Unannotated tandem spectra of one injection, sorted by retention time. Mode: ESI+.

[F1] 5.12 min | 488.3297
428.3149:100 271.2033:80 410.3043:46 429.3159:38 161.1301:34 381.2791:30 488.3359:27 272.2061:25 470.3265:20 411.3076:16 382.2771:11 121.0614:11 430.3199:8 161.0934:8 165.0890:7 392.2954:5 100.0745:5 123.0791:4 471.3229:4 156.0989:4 162.1344:4 399.2868:4 273.2144:4 179.1058:4 95.0854:4 105.0694:4 178.1203:4 164.1037:3 182.1200:3 140.1009:3 119.0823:3 149.1311:3 445.2376:3 81.0692:2 128.0658:2 150.0891:2

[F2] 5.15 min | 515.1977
395.2542:100 142.9362:57 396.2560:31 435.2480:15 417.2334:11 515.2030:5 418.2383:4 397.2601:3 436.2521:3 144.9314:3 323.1619:2 451.2422:1 479.2310:1 160.9514:1 321.1511:1 399.2257:1

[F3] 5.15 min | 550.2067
447.2406:100 527.1973:93 509.1853:34 429.2296:34 448.2429:32 528.2015:32 545.2062:31 411.2206:19 510.1893:11 546.2116:11 412.2236:10 430.2365:9 449.2488:7 529.1978:6 511.1880:5 465.2492:5 413.2337:3 395.2273:3 431.2408:3 493.1959:2 547.2055:2 445.2247:2 355.2591:2 547.3455:2 414.2339:2 491.1785:2 530.2032:2 356.2594:1 415.2104:1 466.2537:1 513.1784:1 247.1705:1 451.2333:1 429.7293:1 433.2611:1 531.1951:1

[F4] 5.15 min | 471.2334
309.2554:100 355.2611:70 337.2515:41 310.2580:28 215.1766:25 356.2657:25 201.1621:22 145.0988:19 227.1396:17 245.1511:17 159.1139:17 147.1142:16 338.2547:15 213.1614:15 199.1454:14 107.0839:13 319.2397:12 149.1299:10 216.1827:9 119.0837:9 163.1454:9 109.0985:8 227.1763:8 161.1300:7 105.0674:7 133.0981:7 81.0685:7 371.2545:6 131.0835:6 95.0840:6 135.0783:6 311.2623:6 171.1160:6 241.1918:6 259.1674:5 187.1420:5

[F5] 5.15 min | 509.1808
447.2399:100 411.2225:38 429.2318:34 448.2454:32 412.2216:13 509.1827:12 430.2328:8 395.2593:4 413.2286:4 366.9936:3 215.1754:3 309.2538:3 251.1037:3 449.2464:3 435.9896:3

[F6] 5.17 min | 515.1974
395.2547:100 142.9362:54 396.2594:19 162.1113:11 417.2354:10 435.2477:10 436.2479:3 144.9316:2 415.2365:2 397.2608:2 457.2051:2 160.9466:2 323.1507:2 419.2352:2 363.1926:2 418.2468:2 314.1561:2 407.2143:2 433.2469:1

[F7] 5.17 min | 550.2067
527.1990:100 447.2399:66 545.2071:34 448.2445:26 509.1864:25 411.2182:21 528.2021:21 429.2304:21 510.1933:8 449.2502:6 546.2111:6 529.1927:6 511.1976:6 412.2256:4 430.2352:3 413.2300:3 493.1962:3 465.2525:3 393.2065:2 531.1930:2 355.2595:2 547.2164:2 431.2416:2 530.1921:2 547.3591:2 379.2419:1 395.2244:1 491.1689:1 414.2357:1 427.2193:1

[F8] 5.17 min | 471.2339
309.2555:100 355.2610:68 337.2519:33 199.1465:23 310.2599:23 215.1767:20 145.0983:20 356.2655:17 201.1609:16 245.1494:15 107.0843:14 213.1608:14 159.1156:13 147.1135:12 125.0955:12 149.1296:11 319.2388:11 187.1443:11 119.0837:11 227.1762:10 161.1293:10 93.0682:9 338.2544:9 227.1424:8 243.1714:8 163.1457:8 133.0986:7 121.0987:7 105.0682:7 175.1470:7 95.0840:6 216.1798:6 123.1149:6 185.1313:6 188.1511:6 255.2079:6

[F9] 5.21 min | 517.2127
142.9364:100 395.2554:28 517.2170:10 396.2551:5 144.9334:4 160.9476:4 435.2437:4 323.1560:3 397.2684:3 162.1103:3 419.2524:3 143.9373:3 437.2712:3 417.2357:2 149.1303:2 305.1421:2 418.2366:2 121.1002:2 447.2353:1 159.1148:1 189.1559:1 241.0037:1 283.1226:1 324.1556:1 420.2428:1 515.2030:1 436.2461:1 398.2696:1 474.2544:1 290.1335:1

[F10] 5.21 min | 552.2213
527.1982:100 413.2342:90 511.2015:76 447.2441:61 395.2258:55 493.1906:52 431.2434:38 529.2131:37 449.2533:26 411.2211:26 414.2413:25 509.1861:24 429.2310:24 528.2041:23 494.1991:21 545.2092:16 512.2115:15 530.2165:15 357.2741:14 396.2235:14 432.2488:12 448.2496:11 510.1883:11 430.2374:8 547.2277:8 546.2123:7 161.1314:6 412.2218:6 548.2274:5 531.2048:5 135.1139:4 513.2037:4 358.2824:4 415.2331:3 495.1960:3 303.1208:3

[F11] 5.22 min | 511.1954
413.2342:100 395.2249:37 431.2444:37 142.9371:35 447.2395:32 395.2519:30 493.2002:21 449.2613:14 396.2227:14 414.2301:13 429.2303:13 411.2165:13 147.1120:9 435.2406:9 494.1945:8 450.2595:8 154.9321:7 448.2448:7 135.1157:6 215.1717:5 509.1788:5 121.0991:5 321.1352:5 393.2159:5 432.2583:5 357.2812:5

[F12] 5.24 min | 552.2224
413.2351:100 395.2232:60 511.2043:53 529.2136:51 431.2448:49 493.1916:44 527.1971:36 447.2419:27 414.2372:26 411.2169:20 512.2040:19 429.2321:18 530.2140:16 449.2601:14 396.2291:14 448.2414:13 432.2563:11 494.1930:11 509.1886:10 528.2057:10 547.2194:8 531.2141:8 450.2574:8 545.2076:7 495.1905:7 357.2758:7 513.2010:6 135.1138:5 81.0692:5 430.2356:4 403.1042:4 415.2415:4 163.1477:4 243.2129:4 215.1794:3 187.1475:3

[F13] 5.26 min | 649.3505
234.1104:100 359.1931:22 343.1657:12 192.1057:9 236.1275:9 360.1969:9 235.1098:8 381.1716:8 647.3008:7 524.2713:7 341.1791:6 166.0865:6 237.1330:6 527.1943:6 342.1941:5 344.1706:5 629.2833:5 350.1079:5 382.1949:5 97.0624:5

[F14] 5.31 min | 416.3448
416.3509:100 161.1302:55 398.3381:41 255.2067:21 273.2173:16 399.3401:13 147.1155:12 256.2117:12 173.1329:10 124.1102:9 159.1140:8 162.1360:8 135.1134:7 227.1786:5 148.1165:5 414.3271:5 252.9054:5 126.1260:4 163.1129:4 160.1190:4 149.1313:4 174.9612:4 186.1447:4

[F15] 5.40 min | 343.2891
240.2299:100 241.2339:15 183.1718:11 95.0838:7 109.0993:4 85.0994:3 123.1155:3 71.0847:3 165.1606:2 242.2346:2 83.0841:2 184.1750:1 81.0703:1

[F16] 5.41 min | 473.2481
357.2767:100 358.2801:32 207.1344:14 147.1135:14 257.2261:11 195.1370:10 215.1785:10 163.1455:9 121.1003:9 83.0851:7 177.1286:7 193.1242:7 235.1660:7 247.1710:7 135.1142:6 175.1472:6 221.1578:6 137.1284:6 176.1558:6 352.9419:6 290.2124:6 261.1836:6 274.1607:5 106.0727:5 412.0209:5

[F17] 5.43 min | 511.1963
413.2356:100 395.2224:96 431.2454:67 511.2036:53 493.1923:44 414.2410:43 396.2295:27 494.2007:13 357.2729:12 449.2581:9 432.2439:8 403.1070:7 121.0986:7 107.0874:7 415.2441:7 109.0970:6 95.0845:6 163.1422:6 105.0687:6 433.2536:6 147.1153:5 161.1314:5 135.1160:5 495.1980:5 175.1462:5 358.2769:5 303.1260:5 287.1264:5 209.1543:5 249.0713:5 411.2224:5 93.0681:5 319.1564:5 305.1411:4 165.0897:4 427.1546:4

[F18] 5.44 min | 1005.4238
631.1529:100 632.1558:26 357.2790:19 633.1526:13 1005.4366:13 397.2672:7 637.1698:7 649.1656:6 262.8876:5 358.2863:4 635.1559:4 398.2772:3 634.1577:3 886.5057:3 339.2616:2 535.2476:2 636.9426:2 534.2435:2

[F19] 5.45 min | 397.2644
397.2690:100 81.0691:11 189.1593:9 357.2799:7 135.1158:6 133.0991:5 121.0983:5 149.1341:5 105.0695:5 123.1139:5 358.2895:5 95.0844:4 175.1474:4 161.1264:3 93.0682:3 215.1761:3 79.0548:3 131.0847:3 195.1360:3 221.1517:3 165.0885:2 149.0973:2 225.1666:2 339.2637:2

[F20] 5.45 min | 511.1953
511.2020:100 493.1925:63 413.2366:45 431.2424:21 494.1931:20 395.2243:16 396.2229:14 357.2787:13 414.2422:13 432.2539:11 147.1125:6 358.2732:5 415.2389:5 449.2564:5 411.2110:4 403.1011:4 509.2965:4 137.0576:3 363.0776:3 495.1924:3 201.1586:3 229.1928:3 412.0211:3 418.1243:3 243.2059:3 359.2761:3 399.1022:3

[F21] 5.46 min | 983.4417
885.4880:100 886.4909:61 887.4977:24 397.2701:23 517.2192:20 909.5283:11 529.2172:10 398.2705:9 357.2767:8 358.2782:6 547.2216:6 888.4725:5 511.2072:5 787.5198:5 889.4793:5 530.2228:4 788.5186:3 535.2336:3 910.5159:3 867.4795:3 399.2686:3 903.4956:2 793.5468:2 548.2244:2 771.5682:2

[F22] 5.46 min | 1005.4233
631.1511:100 632.1543:32 1005.4351:14 633.1512:9 262.8854:8 357.2768:7 637.1589:4 358.2798:3 649.1691:3 397.2671:2 517.2154:2 886.4795:2 634.1581:2 781.3031:2 924.2290:2

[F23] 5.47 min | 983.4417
885.4889:100 886.4874:53 517.2223:21 397.2730:14 887.5109:14 909.5043:9 529.2169:7 398.2726:7 358.2754:5

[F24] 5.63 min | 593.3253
180.0998:100 303.1681:51 343.1657:12 304.1734:9 181.1048:9 468.2513:6 344.1736:5 124.0769:4 469.2524:4 593.3329:2 466.2370:2

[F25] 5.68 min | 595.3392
180.0990:100 303.1674:45 181.1023:14 343.1629:6 304.1697:5 124.0727:4 468.2470:4 344.1661:3 164.0650:3 345.1755:3 470.2640:2 555.2587:2 303.1328:2 126.0886:2 471.2752:2 121.0865:2 125.0773:1 463.3053:1 573.2783:1 166.0776:1

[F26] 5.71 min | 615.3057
313.1500:100 325.1491:64 202.0817:58 314.1538:31 615.3120:26 315.1649:10 281.1602:9 326.1516:9 490.2274:8 367.1506:8 146.0537:6 147.0582:5 500.9884:5 180.1004:4 493.0876:4 212.8851:4 479.0997:4 203.0825:4 366.1571:4 518.7437:4

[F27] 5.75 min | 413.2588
413.2636:100 271.1993:4 161.1302:4 396.3171:3 253.1945:3 124.1115:2 107.0843:2 397.3250:2 411.2199:2 126.1260:2 185.1262:1 199.1418:1 171.1171:1 147.1112:1 370.8783:1 201.1627:1 95.0826:1 135.1162:1 114.9222:1 272.2033:1 114.0903:1

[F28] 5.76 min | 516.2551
465.2513:100 447.2407:32 429.2302:30 466.2559:27 448.2454:9 430.2345:7 493.2460:6 467.2568:4 431.2411:4 475.2343:3 445.2220:3 449.2481:3 483.2658:3 215.1743:2 383.3381:2 476.2375:2 463.2218:2 427.2120:1 463.2776:1 107.0839:1 484.2658:1 69.0705:1

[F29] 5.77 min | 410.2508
355.2579:100 271.2065:37 175.1445:28 401.7522:26 216.1769:24 392.7495:23 337.2457:20 401.2474:18

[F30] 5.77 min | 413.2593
271.2026:100 396.3263:90 255.2069:81 161.1294:55 253.1917:48 398.3438:37 147.1149:33 114.0889:31 272.2057:25 197.1301:20 199.1459:20 159.1141:20 254.1958:18 126.1266:16 135.1198:15 256.2156:15 151.1109:13 213.1624:13 133.1000:12 201.1578:12 202.1632:12 119.0851:11 403.1258:11 360.0809:11 253.9480:10 124.1101:10 149.1291:10

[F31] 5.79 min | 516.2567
465.2512:100 447.2387:41 429.2291:36 466.2520:20 467.2598:15 448.2552:9 445.2348:8 430.2318:6 447.9642:6 245.0481:6 427.2146:5 393.2221:5

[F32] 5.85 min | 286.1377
201.0517:100 115.0522:86 135.0417:70 171.0414:51 143.0463:50 131.0475:18 103.0540:17 173.0564:14 202.0564:13 116.0561:10 144.0479:8 159.0422:8 117.0670:7 151.0969:6 86.0932:5 84.9582:4 77.0383:3 69.0702:3 150.0890:3 112.0704:3 132.0484:3 172.0472:3 81.0706:3 161.0467:3

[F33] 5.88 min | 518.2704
431.2460:100 449.2566:78 413.2356:63 467.2648:43 432.2485:25 395.2228:25 450.2593:21 414.2379:12 495.2690:9 447.2395:6 430.2347:5 469.2780:4 465.2576:4 433.2528:4 468.2728:3 496.2704:3 451.2617:3 415.2388:3 477.2614:3 453.2446:3 324.7842:3 345.0538:2 123.0771:2 485.2776:2 396.2253:2 187.1554:2

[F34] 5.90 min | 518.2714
431.2452:100 449.2566:98 413.2361:67 467.2671:49 432.2484:28 450.2606:25 395.2248:21 468.2715:16 495.2610:13 414.2374:10 433.2477:5 469.2754:5 477.2496:5 448.2511:4 496.2694:4 415.2333:4 466.2527:4 485.2737:3 447.2364:3 397.2473:3 429.2280:3 516.3355:3 448.7678:2 465.2513:2 496.2290:2

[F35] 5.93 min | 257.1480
224.1239:100 206.1124:62 197.1022:54 215.1182:40 169.0653:39 233.1270:39 107.0846:33 183.0832:28 176.0764:28 161.1301:28 196.0951:27 81.0686:24 93.0682:24 203.0963:24 251.0930:22 109.0986:22 190.0912:21 95.0851:20 177.0832:20 184.1169:17 202.1250:16 211.1320:16 194.0932:16 149.1307:15 213.1576:15 135.1147:15 178.0744:14 143.0543:14 131.0833:14 187.1490:14 233.0734:13 91.0522:13 142.0500:13 163.0729:13 147.1127:13 121.0971:13

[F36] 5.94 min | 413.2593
413.2647:100 411.2199:7 355.2627:2 356.2652:2 215.1782:2 145.1018:1 309.2556:1 107.0840:1 337.2517:1 213.1617:1 159.1145:1 81.0671:1 147.1150:1 149.1299:1 105.0698:1 393.2100:1 109.0984:1 199.1458:1 135.1157:1 133.0985:1 401.7559:1 173.1311:1 392.7476:1 121.0991:1 149.0925:1 93.0682:1 247.1677:1 338.2549:1

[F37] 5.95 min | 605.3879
410.2555:100 410.7577:67 401.2519:46 373.2754:38 401.7517:28 355.2624:27 309.2549:21 374.2734:12 337.2530:10 391.2833:10 411.2589:10 392.7479:7 392.2501:7 419.2631:6 357.2741:6 356.2672:5 310.2597:5 402.2527:4 419.7600:3 596.8973:3 413.2648:3 403.2536:2 411.7623:2 597.3895:2 559.1924:2 545.3016:2 577.1962:2 323.1196:2 338.2549:2 402.7546:2 412.2595:2 321.2494:2 259.1696:2 589.8415:2

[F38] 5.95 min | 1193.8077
413.2656:100 803.5454:92 804.5458:52 414.2716:28 805.5479:13 431.2747:4 415.2670:4 806.5436:3 605.9020:2 605.4047:2 432.2860:1

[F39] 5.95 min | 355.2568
145.0987:100 309.2564:51 147.1143:33 149.1323:25 157.0981:25 199.1464:25 161.1290:24 107.0839:22 227.1778:22 105.0676:20 173.1322:19 109.1009:15 310.2586:15 213.1583:15 159.1144:15 135.1152:14 93.0684:14 150.1344:13 133.0986:13 146.1034:13 95.0836:12 121.0991:11 131.0834:11 200.1495:9 215.1784:9 119.0846:9 143.0830:8 201.1645:8 171.1161:8 187.1456:8 185.1301:7 183.1190:7 193.1191:6 175.1442:6 149.0936:6 163.1459:5

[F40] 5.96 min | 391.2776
145.0989:100 309.2556:81 199.1460:38 355.2607:34 149.1302:31 215.1773:28 201.1613:27 147.1143:26 159.1145:25 213.1614:25 133.0988:24 107.0835:24 119.0836:21 310.2585:20 105.0684:18 227.1771:18 337.2513:17 109.0991:17 121.0992:16 161.1299:15 95.0838:14 131.0831:14 93.0686:14 146.1025:13 185.1293:12 187.1460:12 135.1143:11 157.0989:11 173.1302:11 171.1147:10 143.0831:10 319.2397:10 227.1403:9 81.0685:9 91.0529:7 245.1505:7

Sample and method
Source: Homo sapiens
MS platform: maXis
Sample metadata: clinical group: ulcerative colitis; material: feces
Study: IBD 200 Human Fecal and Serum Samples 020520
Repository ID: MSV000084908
